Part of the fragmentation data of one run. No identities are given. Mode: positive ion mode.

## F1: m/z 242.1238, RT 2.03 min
strong (>30%): 224.3116 207.1239 233.6456
medium (5-30%): 197.2062 225.3304 214.5852 142.2300 182.2766 72.1305 164.2743
weak (<5%): 127.0588

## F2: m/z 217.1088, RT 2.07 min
strong (>30%): 155.0936 173.1874 199.1896
medium (5-30%): 158.1501 125.0473
weak (<5%): 133.1178 176.0822

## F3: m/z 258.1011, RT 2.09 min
strong (>30%): 258.0977 258.1226
medium (5-30%): 258.2241
weak (<5%): 258.1503 258.2805 257.2681

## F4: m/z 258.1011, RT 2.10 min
strong (>30%): 241.1578 198.2151
medium (5-30%): 214.2129 226.1708

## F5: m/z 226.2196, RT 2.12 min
strong (>30%): 209.2127 166.9973 155.1723 86.0858
medium (5-30%): 136.1310 194.1263 154.1077 185.0111 193.0493 156.2012
weak (<5%): 58.0784

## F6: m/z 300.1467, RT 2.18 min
strong (>30%): 282.2604 283.2604
medium (5-30%): 232.0653 271.2884 139.1014 264.3046 226.1813 170.2222 265.2686 240.1046 242.1379 243.1163 80.9071
weak (<5%): 147.1010

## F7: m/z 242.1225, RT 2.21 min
strong (>30%): 225.1702 224.2600 142.0402
medium (5-30%): 200.2516 198.1494 197.0956 206.0829 102.0844 127.1381 207.1934

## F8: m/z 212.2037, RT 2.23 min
strong (>30%): 195.8707 195.1708 143.1454
medium (5-30%): 155.1221 150.1980 180.1310
weak (<5%): 176.2192

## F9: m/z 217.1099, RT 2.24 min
strong (>30%): 199.1755 155.1355 173.0821
medium (5-30%): 98.9074 130.1280
weak (<5%): 156.0744

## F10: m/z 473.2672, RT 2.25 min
strong (>30%): 456.3175 415.1499 357.2130 462.0479
medium (5-30%): 392.9863 311.2580 194.1958 377.1113 354.9454 438.4915 420.1684 338.8517 455.3842 346.3828

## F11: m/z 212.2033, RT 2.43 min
strong (>30%): 180.2200 194.2312 195.2363 152.1420 178.1462
medium (5-30%): 179.1864 148.1610 136.0293 170.0830 151.1193 184.1595 177.0278 138.1658
weak (<5%): 111.1061

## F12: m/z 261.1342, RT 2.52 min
strong (>30%): 200.1819 243.1736 179.2298
medium (5-30%): 155.1625 202.9817 199.1022 193.1315 219.2771 161.1366 241.0790

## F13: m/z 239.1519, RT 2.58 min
strong (>30%): 133.0869
medium (5-30%): 239.1482 151.0978 208.9370 127.0384 119.1280 202.7966 218.0439 178.1382 189.1016 199.1861 116.0396

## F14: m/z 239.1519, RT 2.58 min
strong (>30%): 133.0328 177.0896
medium (5-30%): 89.0806 221.1582 151.1347
weak (<5%): 195.0363 140.9054 114.0793

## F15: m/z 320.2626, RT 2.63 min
strong (>30%): 228.2416
medium (5-30%): 302.2948 238.2415 290.3063 303.3166 136.1098 91.0777 252.1941 284.0334 81.1103 202.9626
weak (<5%): 168.9132 212.2413 232.2568

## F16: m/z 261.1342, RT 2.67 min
strong (>30%): 261.1331
weak (<5%): 129.0523 243.1021 155.0702

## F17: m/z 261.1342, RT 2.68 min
strong (>30%): 155.1188 243.3059 201.2516 212.1104 233.2722
medium (5-30%): 127.0669 173.1230 193.1422 178.8026 249.2861 217.0974 199.0767 244.1180 200.1036

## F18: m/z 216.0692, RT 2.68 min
strong (>30%): 216.0681
weak (<5%): 157.0270 128.0146 132.0490 110.0972 154.0307 106.1106 185.1302 200.0930

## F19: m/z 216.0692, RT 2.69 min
strong (>30%): 185.2259 84.1141
medium (5-30%): 154.0295 184.0744 133.1183 155.1647 156.9981 144.1340
weak (<5%): 128.0681 170.0457 85.0233

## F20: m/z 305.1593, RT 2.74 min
strong (>30%): 305.1609
weak (<5%): 212.1658 287.1292 91.0551 155.0719 213.1976 235.2168 153.8135 106.8767 123.8328 115.8965 107.9318

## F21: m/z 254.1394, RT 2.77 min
strong (>30%): 187.0413 135.0638 180.1792 237.1435 141.0847 100.0746
medium (5-30%): 184.0866 140.1309 218.2107 166.1965 152.1998 179.2013

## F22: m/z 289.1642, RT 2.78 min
strong (>30%): 257.2403 227.0888 228.1542
medium (5-30%): 239.1238 170.9844 207.0699 179.0757 190.1372 115.9095 68.9514 245.2751 109.0391 259.2191 275.1363

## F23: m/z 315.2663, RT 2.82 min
strong (>30%): 254.2132
medium (5-30%): 315.2665

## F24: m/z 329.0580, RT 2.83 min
strong (>30%): 311.2360 268.1771 253.0623
medium (5-30%): 312.3759 251.0468 297.1718 255.1165 99.0316 75.0137 213.1251 271.0064 247.0247 269.8606
weak (<5%): 193.1872

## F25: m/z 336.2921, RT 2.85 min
strong (>30%): 318.3472 136.0201 244.2428
medium (5-30%): 199.8988 149.1086 300.9547 123.1428 319.2090 263.2873 191.9710 129.1052 258.1904 95.1134 251.1765

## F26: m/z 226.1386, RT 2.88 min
strong (>30%): 167.2008 134.1564 136.1366 181.1882 150.1798
medium (5-30%): 209.2574 208.2200 126.1163 98.0802 182.2184 151.1677 196.2118 105.0699 140.1770

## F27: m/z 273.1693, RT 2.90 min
strong (>30%): 255.3218 256.1990 139.0847
medium (5-30%): 241.2459 123.0844 187.1723 159.1392 143.1752 117.0315 175.0025 209.1602 246.2294 215.1938
weak (<5%): 130.1014

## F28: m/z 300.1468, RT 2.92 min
strong (>30%): 283.2344
medium (5-30%): 254.3182 198.1772 229.7444 215.1535 281.2614 268.1382 217.1316 205.1862 200.9933
weak (<5%): 252.2433 256.8810 197.0916 196.0503

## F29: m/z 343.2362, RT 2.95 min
strong (>30%): 201.1472 282.3278
medium (5-30%): 199.1595
weak (<5%): 116.1267

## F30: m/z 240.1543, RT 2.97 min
strong (>30%): 151.9740 167.8933
medium (5-30%): 181.1784 91.1076 222.2109 178.1318 148.1010 180.1452 90.0638 158.0794 223.2639 111.1330 136.1668 170.0408

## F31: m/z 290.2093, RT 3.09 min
strong (>30%): 290.2133 198.1864 91.0545 235.1547
medium (5-30%): 90.9280 227.1256 206.1749 151.0700 105.1374

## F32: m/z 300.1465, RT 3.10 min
strong (>30%): 300.1463
medium (5-30%): 254.2134
weak (<5%): 255.2161 282.2451 225.2172 141.1220 259.7361 115.0907 98.0307

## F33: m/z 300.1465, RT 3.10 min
strong (>30%): 254.2313 282.2734 283.1393
medium (5-30%): 281.1719 264.3181 194.0537 217.0687 268.2403 128.1059 257.1273 155.1084
weak (<5%): 199.1488 231.1838 246.0255

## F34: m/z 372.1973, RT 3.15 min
strong (>30%): 354.2275 355.2946 314.1313 260.2153 312.1299 259.2275 247.2679 285.2703 319.3561
medium (5-30%): 326.2313 219.0930 299.1698 296.1996 128.8924

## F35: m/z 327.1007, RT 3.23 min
strong (>30%): 251.0085 245.0172 309.2195
medium (5-30%): 253.1914 269.2386 282.3312 267.2422 239.1932 155.1196 238.2151 99.1236 266.2152 179.0823 197.1405

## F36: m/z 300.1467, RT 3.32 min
strong (>30%): 283.1819 282.3231
medium (5-30%): 117.0609 255.2307 242.1584 193.9730 238.0688 258.2153 164.0541 80.9346 277.0821 148.8872 240.0786 228.2263

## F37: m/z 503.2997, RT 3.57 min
strong (>30%): 486.3545
medium (5-30%): 485.3445 420.9340 445.3690 494.2756 264.3250
weak (<5%): 317.0012 319.0327 421.8650

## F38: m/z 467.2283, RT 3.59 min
strong (>30%): 449.3488 303.0320 408.9071 467.2307 405.0323 458.8761 296.2960 309.0880 365.2991 367.3989 407.3713
medium (5-30%): 450.4756 285.0192 283.2445

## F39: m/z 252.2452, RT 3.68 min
strong (>30%): 206.9682 221.9361 193.2413
medium (5-30%): 234.2890
weak (<5%): 118.1197

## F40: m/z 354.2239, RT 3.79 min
strong (>30%): 318.3611 200.2452
medium (5-30%): 272.1492 262.2263 319.2717 103.1416 316.3844 175.2045 317.2905 295.1726 164.1655 203.1263 282.0923 335.1556

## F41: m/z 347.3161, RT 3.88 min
strong (>30%): 254.2965
medium (5-30%): 91.1231 329.3626
weak (<5%): 285.3530 136.1793 92.1229

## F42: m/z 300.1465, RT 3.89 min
strong (>30%): 282.2411 283.3036 254.2547 95.0712
medium (5-30%): 222.2218 225.2740 85.0722 266.3312 227.0946 280.1967 218.0786 242.2650 253.2019 152.1526

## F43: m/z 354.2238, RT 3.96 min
strong (>30%): 319.3669 318.3552
medium (5-30%): 273.2694 200.1457 262.2487 103.1015 325.3189 281.3058 246.3113 153.8412 284.3013 175.1913 118.1544 219.2035

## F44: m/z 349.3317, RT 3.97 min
strong (>30%): 256.3185
medium (5-30%): 257.2663 181.2115 91.0965 330.3619 213.2070 331.4092 182.2262 241.2762
weak (<5%): 291.3100 226.2883 91.9705 313.3747 267.0628

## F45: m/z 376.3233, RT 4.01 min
strong (>30%): 252.2500 254.2585 358.4087 136.0963 284.2723
medium (5-30%): 341.3577 318.3589 199.2476 295.0943 255.1039 241.2264 173.2022 91.0438 275.1782

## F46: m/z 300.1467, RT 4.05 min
strong (>30%): 300.1465
weak (<5%): 239.2202 238.2178 133.0653 274.8556 126.1535 282.2787 185.9353 98.9951 127.9131 254.8893 101.0607

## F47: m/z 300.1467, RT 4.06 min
strong (>30%): 238.2451 282.3079
medium (5-30%): 283.3145 183.1947 254.1712 265.2968 255.2213 126.9135
weak (<5%): 256.0098 217.9341 227.1788 138.0014 114.0288 264.2488

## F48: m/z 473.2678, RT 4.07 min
strong (>30%): 456.4075 415.3472 455.3445 357.3047 316.2466 386.3728 385.2605 381.3605 428.8362
medium (5-30%): 344.8665 442.4950 430.9437 417.2338 397.3580

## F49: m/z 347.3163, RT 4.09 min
strong (>30%): 347.3158
medium (5-30%): 254.2493 255.2532
weak (<5%): 91.0548 256.2668 212.2028 92.0583 282.1484 308.1017

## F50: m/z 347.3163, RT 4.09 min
strong (>30%): 254.2506 256.3074
medium (5-30%): 329.8471 212.2146 91.0944 328.9602 286.2336 312.3446 257.3168
weak (<5%): 304.0735 136.1331 180.1456 212.9010 144.1216

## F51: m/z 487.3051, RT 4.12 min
strong (>30%): 429.2030 469.3067 325.1175 408.7269 430.0026 455.3207
medium (5-30%): 388.3209 402.8080 405.0184 328.1909 442.8383 385.3096 138.9927 129.0286

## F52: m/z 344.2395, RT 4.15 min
strong (>30%): 283.2587 282.2550 326.2706 327.2544
medium (5-30%): 325.3149 252.3154 200.2004 262.3236 263.1711 264.2696
weak (<5%): 286.2793 154.0352 198.2155 245.0075

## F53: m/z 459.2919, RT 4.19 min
strong (>30%): 401.1419 295.1305 442.3149
medium (5-30%): 400.0116 441.4160
weak (<5%): 239.1830 399.1265 403.3215 398.2575

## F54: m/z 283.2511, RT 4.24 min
strong (>30%): 177.1316 213.2595 266.2495 133.0596 195.1220 105.1104 225.0212
medium (5-30%): 155.1987 185.1345 221.2646 207.2179 241.0737 107.1250 212.1726

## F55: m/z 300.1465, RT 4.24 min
strong (>30%): 300.1464
weak (<5%): 239.2220 185.7924 238.2191 207.0589 122.9555 270.2804

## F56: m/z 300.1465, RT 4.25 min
strong (>30%): 238.2465 239.2393 283.2426
medium (5-30%): 111.1415 268.3223 218.0670 225.1793 222.1263 81.0041
weak (<5%): 223.2804 271.0393 98.0294 170.0190 157.1187

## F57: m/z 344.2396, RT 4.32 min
strong (>30%): 283.2441 282.2718 252.2060 262.3164 327.1542
medium (5-30%): 326.2725 241.3049 325.2912 118.0632 314.2755 264.2470 151.0025
weak (<5%): 263.0512 302.1122

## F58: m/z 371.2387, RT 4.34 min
strong (>30%): 259.1028 129.1126 241.2363 310.3131 353.2843
medium (5-30%): 147.0556 311.1906 354.3074 283.0119 110.9826 352.3237 355.1109 313.0571 228.2547

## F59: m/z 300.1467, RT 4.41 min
strong (>30%): 300.1467
weak (<5%): 223.1125 239.2210 245.2445 238.2183 264.1382 273.7064 107.8561

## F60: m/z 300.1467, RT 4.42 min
strong (>30%): 238.2456 282.0915
medium (5-30%): 254.2547 283.0998 239.2754 257.2170 255.8629 199.2209 227.2384 265.1769 258.0767 167.1234 215.2133
weak (<5%): 186.2276

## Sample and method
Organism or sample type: Homo sapiens
MS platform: LTQ Orbitrap Velos
Time: 48 h
Treatment: viral protein S plasmid
Strain: HEK293T
Material: cells
Study: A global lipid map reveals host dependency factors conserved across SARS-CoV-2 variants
